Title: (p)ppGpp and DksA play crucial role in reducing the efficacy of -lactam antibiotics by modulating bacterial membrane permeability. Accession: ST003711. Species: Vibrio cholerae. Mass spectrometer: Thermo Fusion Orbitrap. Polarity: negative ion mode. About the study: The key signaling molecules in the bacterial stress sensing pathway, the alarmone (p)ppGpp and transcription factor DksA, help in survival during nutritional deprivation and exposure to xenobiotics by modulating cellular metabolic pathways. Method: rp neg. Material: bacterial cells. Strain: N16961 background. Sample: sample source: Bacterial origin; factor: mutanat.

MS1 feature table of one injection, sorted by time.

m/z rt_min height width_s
187.1089 0.82 4.3e4 5
421.0058 0.82 4.1e4 5
110.9579 0.82 4.0e4 5
323.0288 0.85 1.6e6 7
87.0086 0.85 1.4e5 16
580.0468 0.85 7.8e4 11
117.9285 0.85 5.6e4 113
247.0938 0.85 5.5e4 7
217.0831 0.85 5.1e4 7
455.1022 0.85 4.6e4 7
380.9874 0.85 3.8e4 9
155.0097 0.88 1.3e5 7
224.8270 0.88 4.2e4 21
218.8172 0.91 1.4e5 7
220.8143 0.91 1.4e5 7
338.9890 0.91 1.3e5 60
115.0035 0.91 1.1e5 11
190.9729 0.91 6.6e4 9
257.8792 0.91 6.4e4 9
221.9027 0.91 5.7e4 12
222.8114 0.91 5.0e4 7
119.9468 0.91 4.8e4 60
259.8763 0.91 4.5e4 9
205.8397 0.94 3.8e5 25
209.8338 0.94 1.2e5 25
215.8685 0.94 9.5e4 28
217.8656 0.94 6.0e4 30
163.8469 0.94 5.7e4 23
161.8498 0.94 5.4e4 25
125.8731 0.94 5.0e4 25
133.0141 0.97 1.3e6 12
257.8193 0.97 2.6e5 21
255.8222 0.97 2.5e5 23
225.8974 0.97 1.1e5 27
259.8164 0.97 8.8e4 21
191.0197 0.97 5.1e4 14
197.9024 0.97 4.8e4 28
231.9317 1.00 1.0e5 78
146.0174 1.00 5.1e4 7
275.0887 1.03 5.3e4 19
112.9854 1.06 2.6e6 7
68.9956 1.06 6.2e4 7
245.1144 1.06 6.2e4 9
460.2052 1.06 5.4e4 9
145.0141 1.08 9.4e5 14
116.9284 1.08 5.2e5 212
101.0242 1.08 2.9e5 14
166.9961 1.08 5.3e4 14
187.1088 1.11 3.9e4 12
348.0433 1.14 6.3e4 21
362.0509 1.17 1.2e6 23
134.0471 1.17 5.0e4 42
150.0420 1.20 6.9e5 7
347.0531 1.20 6.0e4 12
218.0296 1.20 5.1e4 7
444.9730 1.20 4.7e4 16
346.0560 1.23 3.2e6 16
111.0198 1.23 4.0e5 11
414.0434 1.23 1.7e5 16
267.0723 1.23 8.2e4 11
404.0146 1.23 4.4e4 14
89.0242 1.26 1.3e6 9
157.0117 1.26 1.6e5 9
215.0674 1.26 1.1e5 14
233.9469 1.26 9.3e4 9
213.8892 1.26 7.5e4 9
174.0019 1.26 5.2e4 9
215.8863 1.26 4.6e4 9
174.0407 1.29 1.8e5 12
247.0937 1.29 9.4e4 14
347.0400 1.32 5.6e5 21
306.0767 1.32 2.4e5 12
96.9599 1.32 1.4e5 177
137.0355 1.35 9.0e4 11
146.9232 1.35 4.2e4 37
284.8635 1.38 3.7e4 7
147.0298 1.41 1.2e6 9
122.0246 1.41 8.2e5 9
129.0192 1.41 2.2e5 9
190.0121 1.41 1.5e5 9
678.0958 1.41 9.1e4 32
207.0023 1.41 8.8e4 9
384.0329 1.41 4.7e4 25
215.0174 1.41 4.3e4 9
342.8777 1.41 3.9e4 7
282.8664 1.41 3.9e4 7
245.9470 1.44 4.3e4 11
146.9385 1.50 5.8e4 74
214.8800 1.53 4.9e4 51
187.8610 1.56 9.0e4 73
189.8580 1.56 5.9e4 71
363.0350 1.56 5.4e4 25
111.0086 1.56 5.3e4 14
160.8423 1.56 4.6e4 11
191.0197 1.59 8.8e5 14
289.9369 1.59 1.2e5 14
243.8995 1.59 8.5e4 18
267.0723 1.59 8.2e4 11
221.0668 1.59 4.3e4 12
93.0077 1.62 4.2e4 73
